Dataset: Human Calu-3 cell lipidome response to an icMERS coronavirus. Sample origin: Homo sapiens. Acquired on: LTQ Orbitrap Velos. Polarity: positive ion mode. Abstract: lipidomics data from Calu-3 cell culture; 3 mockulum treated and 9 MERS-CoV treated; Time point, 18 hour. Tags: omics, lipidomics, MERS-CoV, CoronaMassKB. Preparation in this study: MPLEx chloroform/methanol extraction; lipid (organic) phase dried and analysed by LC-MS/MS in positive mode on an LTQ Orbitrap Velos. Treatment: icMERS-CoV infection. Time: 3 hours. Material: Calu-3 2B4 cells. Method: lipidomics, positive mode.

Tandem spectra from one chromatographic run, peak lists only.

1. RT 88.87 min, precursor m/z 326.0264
>50%: m/z 308.3235
10-50%: m/z 266.0428, 267.1836, 268.1692, 290.1829, 307.2859
<10%: m/z 220.2058, 237.0968, 281.2858, 309.2072

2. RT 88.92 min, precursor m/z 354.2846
>50%: m/z 102.9502
10-50%: m/z 175.1346, 336.2146, 337.2319
<10%: m/z 267.1237, 268.9688, 272.0593, 285.0049, 294.1849, 318.3663

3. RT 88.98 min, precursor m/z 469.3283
>50%: m/z 329.2023
10-50%: m/z 330.1680, 409.2741, 451.3723, 452.3935
<10%: m/z 339.1953, 384.2422, 395.3121, 411.3589, 450.4885

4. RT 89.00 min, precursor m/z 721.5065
>50%: m/z 184.0096, 661.4802, 663.6696, 703.6885
10-50%: m/z 597.5877, 636.6728, 639.1260, 658.9504, 702.7228, 704.6511

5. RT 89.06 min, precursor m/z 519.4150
>50%: m/z 501.5103
10-50%: m/z 434.4139, 437.3049, 445.4460, 457.3857, 459.4250, 461.3839, 475.5686, 483.5905, 502.5291

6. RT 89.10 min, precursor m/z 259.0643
>50%: m/z 217.1085, 241.1804
10-50%: m/z 161.1322, 199.1271, 211.1365, 216.1701, 225.2581, 242.0158
<10%: m/z 123.1637, 215.1194

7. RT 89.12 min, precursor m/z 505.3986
>50%: m/z 487.5853, 496.8690
10-50%: m/z 388.9442, 391.4070, 423.2708, 445.4166, 447.4550, 488.5225
<10%: m/z 419.8643, 494.5454

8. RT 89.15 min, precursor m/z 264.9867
>50%: m/z 222.9766, 223.9779, 264.9868
10-50%: m/z 224.9787, 247.2419
<10%: m/z 95.0850, 97.1007, 109.1010, 135.1173, 221.9923

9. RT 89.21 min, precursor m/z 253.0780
>50%: m/z 193.0195, 211.0286, 235.2325
10-50%: m/z 169.0449, 195.0574, 217.1983
<10%: m/z 115.0877, 197.2255, 225.2441, 236.1954

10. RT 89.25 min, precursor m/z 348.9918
>50%: m/z 331.2837
10-50%: m/z 195.0743, 266.9892, 289.0694, 291.1101, 302.9038, 313.3124, 340.3908
<10%: m/z 95.1318, 305.1838

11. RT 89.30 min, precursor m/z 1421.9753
>50%: m/z 1017.2961, 1361.3511, 1378.4011
10-50%: m/z 744.4956, 825.7965, 826.9663, 1100.9535, 1234.6304, 1275.5074, 1362.4597

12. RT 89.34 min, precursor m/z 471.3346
>50%: m/z 453.3757
10-50%: m/z 270.2316, 271.2812, 301.2379, 329.3175, 386.1426, 411.2021, 414.0615, 436.3377, 454.3096

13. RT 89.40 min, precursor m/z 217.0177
>50%: m/z 157.0631, 199.1474
10-50%: m/z 115.0450, 140.1602, 155.0836, 157.8386, 173.1303, 200.0896
<10%: m/z 173.8668, 198.2178

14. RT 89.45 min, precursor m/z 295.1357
>50%: m/z 138.0002, 149.1323, 178.9727, 179.0267, 207.0999, 277.2087
10-50%: m/z 109.1007, 123.0795, 180.9174, 237.1088

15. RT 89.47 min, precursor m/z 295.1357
>50%: m/z 277.1418
10-50%: m/z 235.1514, 237.0846, 278.2326
<10%: m/z 123.0340, 137.0608, 193.0797, 199.1557, 238.2970, 259.1766

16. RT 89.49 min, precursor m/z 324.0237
>50%: m/z 264.2143, 306.2506, 307.2127
10-50%: m/z 193.1521, 209.1144, 225.2352, 253.2986, 261.1115, 265.1757, 305.3368

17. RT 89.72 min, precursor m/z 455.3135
>50%: m/z 437.4290
10-50%: m/z 267.2125, 325.1984, 329.2815, 370.9208, 373.0199, 395.2874, 397.2731, 419.3299, 438.4977

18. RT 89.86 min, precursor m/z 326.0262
>50%: m/z 266.1776, 284.1837, 308.3368
10-50%: m/z 137.0963, 238.1565, 243.9048, 268.1404, 291.2713, 307.3578, 309.3320

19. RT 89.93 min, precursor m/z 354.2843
>50%: m/z 102.9899
10-50%: m/z 175.1322, 336.2668, 337.3010
<10%: m/z 267.0876, 269.0617, 271.9873, 285.0485, 294.1689, 296.2454

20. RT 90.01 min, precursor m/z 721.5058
>50%: m/z 184.0885, 661.5844, 663.6503, 703.7435
10-50%: m/z 491.3759, 559.6855, 639.4728, 662.6172, 683.6973, 702.8107
